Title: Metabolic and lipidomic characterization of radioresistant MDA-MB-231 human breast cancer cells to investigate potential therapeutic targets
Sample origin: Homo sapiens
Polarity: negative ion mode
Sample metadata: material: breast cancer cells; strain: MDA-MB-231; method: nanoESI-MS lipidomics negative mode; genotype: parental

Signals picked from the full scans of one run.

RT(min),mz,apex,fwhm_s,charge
0.45,802.5,1.7e3,2,-
0.45,1093.8,1.6e3,2,-
0.45,1052.6,1.6e3,2,-
0.45,872.8,1.5e3,2,-
0.45,860.5,1.5e3,1,-
0.45,614.1,3.9e3,9,-
0.45,833.6,3.1e3,7,-
0.45,1114.7,2.4e3,2,-
0.45,636.1,2.3e3,5,-
0.45,1030.4,2.1e3,2,-
0.45,1057.7,2.0e3,2,1
0.45,782.9,2.0e3,1,-
0.45,644.3,1.9e3,2,-
0.45,570.2,1.8e3,2,-
0.45,884.6,1.7e3,3,-
0.45,571.3,1.6e3,1,-
0.45,589.1,3.9e3,7,-
0.45,620.3,2.9e3,1,-
0.45,776.6,2.9e3,5,-
0.45,1014.8,2.5e3,3,-
0.45,816.7,2.4e3,2,-
0.45,598.7,2.1e3,5,-
0.45,484.2,2.0e3,1,-
0.45,1010.6,1.8e3,2,-
0.45,814.2,2.4e3,7,-
0.45,913.5,2.3e3,4,-
0.45,1062.0,2.2e3,4,-
0.45,717.6,1.8e3,2,-
0.45,872.6,1.6e3,1,-
0.45,1085.2,1.5e3,1,-
0.46,575.9,3.7e3,4,-
0.46,864.6,3.7e3,2,-
0.46,510.4,3.5e3,5,-
0.46,626.2,3.1e3,7,-
0.46,749.6,3.0e3,7,-
0.46,792.4,3.0e3,7,-
0.46,579.5,2.5e3,1,-
0.46,641.0,2.0e3,2,-
0.46,868.5,1.9e3,3,-
0.46,602.2,1.8e3,2,-
0.46,1094.6,1.7e3,1,-
0.46,848.6,1.6e3,2,-
0.46,525.2,1.5e3,1,-
0.46,732.7,1.4e3,1,-
0.46,790.1,4.0e3,1,-
0.46,819.5,3.4e3,2,-
0.46,836.1,2.9e3,1,-
0.46,622.2,2.7e3,11,-
0.46,883.6,2.7e3,5,-
0.46,821.5,2.7e3,8,-
0.46,814.2,2.4e3,3,-
0.46,1059.0,2.3e3,3,-
0.46,655.1,2.0e3,3,-
0.46,1085.6,1.8e3,2,-
0.46,783.1,1.8e3,2,-
0.46,984.8,1.6e3,1,-
0.46,1042.3,1.6e3,1,-
0.46,532.4,1.6e3,3,-
0.46,541.3,1.5e3,1,-
0.46,887.0,4.2e3,2,-
0.46,1088.9,3.2e3,2,-
0.46,577.1,3.2e3,11,-
0.46,1042.8,2.6e3,5,-
0.46,722.5,2.6e3,4,-
0.46,746.6,2.6e3,5,-
0.46,857.5,2.3e3,7,-
0.46,1087.5,2.2e3,2,-
0.46,628.3,2.1e3,5,-
0.46,648.9,2.1e3,8,-
0.46,605.0,2.0e3,5,-
0.46,1071.3,1.9e3,1,-
0.46,575.2,1.8e3,5,-
0.46,483.2,1.7e3,3,-
0.46,771.8,1.7e3,6,-
0.46,1097.6,1.7e3,1,-
0.46,842.2,1.6e3,2,-
0.46,778.5,1.6e3,3,-
0.46,651.0,1.6e3,2,-
0.46,633.1,3.5e3,7,-
0.46,597.5,3.1e3,6,-
0.46,792.7,3.0e3,2,-
0.46,732.0,2.9e3,3,-
0.46,835.1,2.7e3,3,-
0.46,814.0,2.3e3,14,-
0.46,830.5,2.3e3,5,-
0.46,660.3,2.1e3,1,-
0.46,554.5,2.0e3,1,-
0.46,845.4,1.8e3,2,1
0.46,782.1,1.8e3,2,-
0.46,645.9,1.8e3,2,-
0.46,843.4,1.7e3,1,-
0.46,548.5,1.6e3,1,-
0.46,627.1,1.5e3,4,-
0.46,1051.8,1.4e3,1,-
0.46,807.1,3.8e3,4,-
0.46,764.5,2.4e3,4,-
0.46,745.6,2.3e3,3,-
0.46,568.9,2.3e3,1,-
0.46,636.0,2.2e3,7,-
0.46,693.5,2.2e3,2,-
